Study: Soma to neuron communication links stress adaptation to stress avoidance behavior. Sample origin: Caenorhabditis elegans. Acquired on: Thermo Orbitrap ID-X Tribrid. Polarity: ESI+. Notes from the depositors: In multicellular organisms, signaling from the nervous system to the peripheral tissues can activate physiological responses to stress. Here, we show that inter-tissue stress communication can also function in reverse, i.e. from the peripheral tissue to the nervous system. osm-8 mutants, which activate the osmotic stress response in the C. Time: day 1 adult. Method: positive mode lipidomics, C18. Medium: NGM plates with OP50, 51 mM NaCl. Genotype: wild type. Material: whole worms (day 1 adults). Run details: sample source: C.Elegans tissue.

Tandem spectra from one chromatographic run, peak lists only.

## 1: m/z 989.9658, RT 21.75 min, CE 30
690.6504;100.0
689.6412;54.8
604.5402;53.2
692.6615;41.4
562.4963;29.7
730.6827;29.2
109.1014;28.9
603.5381;23.8
691.6530;22.2
123.1161;17.8
561.4984;15.2
582.5351;15.0
255.9538;14.6
304.1158;13.2

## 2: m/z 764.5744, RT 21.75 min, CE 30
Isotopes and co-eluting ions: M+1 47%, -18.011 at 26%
102.1275;100.0
89.7593;2.2
100.8491;2.2
134.1709;2.0

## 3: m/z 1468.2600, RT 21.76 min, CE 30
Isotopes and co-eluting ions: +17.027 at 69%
589.5198;100.0
549.4886;55.4
259.2397;45.4
294.7250;44.9

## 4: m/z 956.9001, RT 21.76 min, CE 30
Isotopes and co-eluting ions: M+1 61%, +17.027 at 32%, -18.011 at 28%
354.4190;100.0
708.2166;92.6
430.6791;80.5
534.2702;80.1
392.4160;76.7

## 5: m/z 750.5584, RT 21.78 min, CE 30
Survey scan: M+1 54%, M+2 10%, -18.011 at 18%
88.1119;100.0
128.0986;2.4
283.4702;2.4

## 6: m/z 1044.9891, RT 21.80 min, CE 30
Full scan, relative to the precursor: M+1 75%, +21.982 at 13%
155.3744;100.0
271.5367;92.7
139.7850;92.5
277.7646;87.5

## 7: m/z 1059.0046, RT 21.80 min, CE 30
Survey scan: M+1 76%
954.5307;100.0
117.5959;97.6
481.6564;96.9
158.3826;95.0
551.6503;92.1
118.2723;79.6

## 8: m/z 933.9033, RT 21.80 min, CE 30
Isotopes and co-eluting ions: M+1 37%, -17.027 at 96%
633.5792;100.0
649.6188;82.1
619.5677;79.8
647.5931;75.0
634.5896;64.0
620.5640;63.8
591.5432;62.9
648.6021;56.6
779.3069;54.9
109.1010;52.4
816.7603;46.6
275.1676;44.8
874.6728;43.1
123.1175;40.7

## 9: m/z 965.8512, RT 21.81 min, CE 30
965.8606;100.0
664.6274;31.6
678.6336;22.1
198.9696;21.8
488.2527;19.5

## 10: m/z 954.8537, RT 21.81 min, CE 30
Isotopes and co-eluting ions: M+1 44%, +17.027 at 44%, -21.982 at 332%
954.8533;100.0
938.2098;10.2
213.1820;8.2
344.3501;7.2
101.9903;6.3

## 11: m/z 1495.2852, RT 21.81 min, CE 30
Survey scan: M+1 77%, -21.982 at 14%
589.5159;100.0
617.5521;83.2
603.5327;67.9
1196.0159;64.2
575.5038;60.9
1210.0288;52.9
1039.0093;43.1
430.5135;38.1
480.4212;34.1

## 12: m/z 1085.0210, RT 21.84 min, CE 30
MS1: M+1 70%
322.4938;100.0
743.9559;99.8

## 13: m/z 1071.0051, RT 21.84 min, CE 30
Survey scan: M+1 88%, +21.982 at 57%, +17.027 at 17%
387.7644;100.0
176.8497;96.3
820.0444;93.5
170.8592;89.5

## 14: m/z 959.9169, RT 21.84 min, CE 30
647.6019;100.0
190.1920;68.8

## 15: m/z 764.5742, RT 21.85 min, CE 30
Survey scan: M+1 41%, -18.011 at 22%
102.1274;100.0
118.1042;2.3
139.9980;2.2
326.2647;2.1
294.1131;2.0

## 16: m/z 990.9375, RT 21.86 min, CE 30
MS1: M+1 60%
504.1683;100.0
714.7598;82.6
690.6525;82.4
383.9776;79.8

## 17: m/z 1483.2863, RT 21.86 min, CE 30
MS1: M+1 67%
1091.5243;100.0
1318.7350;99.3
155.4173;92.3
163.9873;86.7

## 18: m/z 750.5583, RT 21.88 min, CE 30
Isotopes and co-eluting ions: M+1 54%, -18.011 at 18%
88.1119;100.0
733.8459;2.5
651.9476;2.5
234.9312;2.3

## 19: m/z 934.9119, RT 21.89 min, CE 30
649.6116;100.0
635.6049;93.2
109.1012;67.2
548.8560;65.3
455.4639;57.6
112.9308;51.4

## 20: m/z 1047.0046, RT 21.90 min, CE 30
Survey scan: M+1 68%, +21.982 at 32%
350.3949;100.0
191.7421;99.5
215.5538;94.4
139.5257;84.0

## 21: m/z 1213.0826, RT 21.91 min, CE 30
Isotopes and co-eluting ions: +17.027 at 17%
549.4870;100.0
147.1178;93.0
453.0218;87.9
138.0239;74.9

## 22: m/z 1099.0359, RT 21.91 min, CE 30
404.8891;100.0
145.0791;99.7
204.0323;96.6
283.2185;94.1
179.0138;89.6

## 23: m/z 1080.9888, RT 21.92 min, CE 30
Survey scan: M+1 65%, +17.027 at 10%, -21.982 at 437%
142.2406;100.0
922.8429;98.4
451.4263;85.5

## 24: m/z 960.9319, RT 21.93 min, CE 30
603.5358;100.0
675.6325;95.7
661.6122;67.0
647.5974;50.4
593.7205;48.6
525.7739;45.7
263.7946;41.9

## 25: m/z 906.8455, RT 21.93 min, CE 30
605.5626;100.0
95.0855;81.6
619.5664;77.3
607.5839;58.5
109.1009;54.4
621.5982;42.7
593.5754;41.7
97.1010;39.3
123.1181;37.3
208.9062;34.1
226.7928;30.9
113.0653;29.8
98.0074;29.4

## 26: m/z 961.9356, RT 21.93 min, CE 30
661.6148;100.0
677.6459;97.1
605.5555;86.7
649.6179;86.4
109.1010;74.4
619.5663;67.7
647.6025;66.8
675.6279;62.6
633.5859;48.7
663.6425;46.9
302.9988;34.1
205.1494;32.5

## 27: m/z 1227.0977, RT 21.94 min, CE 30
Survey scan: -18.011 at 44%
960.9275;100.0
563.5101;98.5
283.4065;86.0

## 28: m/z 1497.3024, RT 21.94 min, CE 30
1123.6105;100.0
448.2599;94.0

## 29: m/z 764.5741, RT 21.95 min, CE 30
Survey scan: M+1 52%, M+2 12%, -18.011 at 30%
102.1275;100.0
119.0155;2.5
167.8459;2.4
318.9077;2.3

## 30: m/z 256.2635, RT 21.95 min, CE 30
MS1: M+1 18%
256.2634;100.0
194.0081;12.2

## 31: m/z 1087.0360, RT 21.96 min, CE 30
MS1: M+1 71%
116.2869;100.0
656.0610;99.5
905.0287;98.9
221.6477;93.9

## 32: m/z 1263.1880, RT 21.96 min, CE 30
763.0278;100.0
476.5292;90.3
252.1919;86.6
388.9584;80.6

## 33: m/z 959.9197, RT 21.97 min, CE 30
691.3086;100.0
637.8062;95.7
225.1299;94.3
622.3027;86.2
346.1211;82.4

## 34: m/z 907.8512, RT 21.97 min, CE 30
852.1303;100.0
305.1890;90.4
676.5654;86.1
830.7491;80.3
285.9557;72.4

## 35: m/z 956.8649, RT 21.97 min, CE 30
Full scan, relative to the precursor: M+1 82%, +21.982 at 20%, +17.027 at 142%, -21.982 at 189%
560.8828;100.0
729.2653;94.1
149.4481;92.4
276.4043;92.2

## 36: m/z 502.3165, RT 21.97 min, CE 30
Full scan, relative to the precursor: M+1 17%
88.1119;100.0
172.9752;20.9
95.0278;20.1
119.1473;18.4
216.9110;17.7

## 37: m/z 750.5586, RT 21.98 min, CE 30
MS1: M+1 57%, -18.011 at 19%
88.1119;100.0
298.4751;2.3
112.0442;2.3
169.5503;2.2

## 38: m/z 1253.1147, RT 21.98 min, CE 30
589.5211;100.0
135.1172;64.9
149.1327;59.3
339.2909;59.0
137.1323;43.0
177.1658;39.6
163.1481;37.8
147.1175;35.3
543.0296;27.0
512.2201;25.8

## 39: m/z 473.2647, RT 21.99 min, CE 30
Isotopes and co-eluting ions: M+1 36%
59.0603;100.0
337.6110;43.5
363.9838;40.0
175.4175;39.5
63.2062;38.5
73.6906;35.5
55.7679;33.5

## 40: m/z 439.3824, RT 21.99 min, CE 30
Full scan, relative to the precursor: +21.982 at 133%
185.6878;100.0
75.2612;94.7
113.2486;93.1
76.5062;91.6
146.9044;88.3
231.5225;87.3
147.0238;87.1
171.6588;84.0
234.3096;81.4

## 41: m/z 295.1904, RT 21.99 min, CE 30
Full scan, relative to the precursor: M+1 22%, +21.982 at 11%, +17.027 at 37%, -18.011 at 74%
94.8778;100.0
61.4523;95.8
73.9545;94.6
132.4769;93.9
63.5031;88.2
196.6867;84.5

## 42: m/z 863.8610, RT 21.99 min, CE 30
863.8688;100.0
578.5220;52.2
311.2943;49.3
95.0854;32.0
604.5408;31.0
577.5120;26.6
229.2334;23.9
458.8565;22.9
316.7739;22.7
576.5148;21.0
237.0577;20.8
240.9134;20.7
284.1476;19.2

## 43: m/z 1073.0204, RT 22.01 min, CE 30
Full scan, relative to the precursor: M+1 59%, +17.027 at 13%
813.5254;100.0
150.0440;95.0
400.5819;92.9
448.0205;87.3
120.5653;84.4

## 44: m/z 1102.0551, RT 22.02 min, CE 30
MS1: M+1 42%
264.0683;100.0
122.4695;95.2
225.4432;87.9

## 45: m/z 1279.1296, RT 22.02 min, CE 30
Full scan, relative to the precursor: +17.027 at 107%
949.0023;100.0
579.8367;95.3
628.4083;93.4
228.1512;93.0
1008.0078;92.7
325.7941;92.1
378.0093;90.1
1116.7321;90.0
542.8611;86.1
250.2443;85.7
177.0671;85.4
867.1645;83.8
392.1798;83.3
135.0256;83.3
297.3426;82.7
1205.4503;81.0
609.3174;80.9
404.1635;80.3
256.7210;80.1
679.4655;80.1
246.1828;80.0
643.1607;79.3
519.9315;78.2
266.7502;77.9
955.0925;77.7
711.8257;77.1
609.6933;76.8
393.8398;76.7

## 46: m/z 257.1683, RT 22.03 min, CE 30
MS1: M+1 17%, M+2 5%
257.1682;100.0
175.0904;12.4

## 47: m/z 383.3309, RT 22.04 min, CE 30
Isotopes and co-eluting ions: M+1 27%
383.3275;100.0
247.2425;14.6
340.3150;13.6
86.4426;11.0

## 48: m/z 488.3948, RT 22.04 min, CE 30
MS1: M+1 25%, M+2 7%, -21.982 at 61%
88.1121;100.0
396.9966;48.2
100.5284;44.9
68.8238;44.4

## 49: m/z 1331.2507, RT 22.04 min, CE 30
161.1332;100.0
149.1329;94.7
1014.7370;92.3
1019.7960;84.4
518.7656;79.5
242.2011;74.3
615.8125;68.5

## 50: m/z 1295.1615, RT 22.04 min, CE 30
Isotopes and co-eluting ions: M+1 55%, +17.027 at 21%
679.5743;100.0
171.3311;90.1
182.7751;81.9
278.0263;73.8

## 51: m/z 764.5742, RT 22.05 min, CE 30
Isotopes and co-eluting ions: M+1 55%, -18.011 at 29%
102.1275;100.0
628.1614;3.7
317.9290;2.8
359.6577;2.7
326.3215;2.4
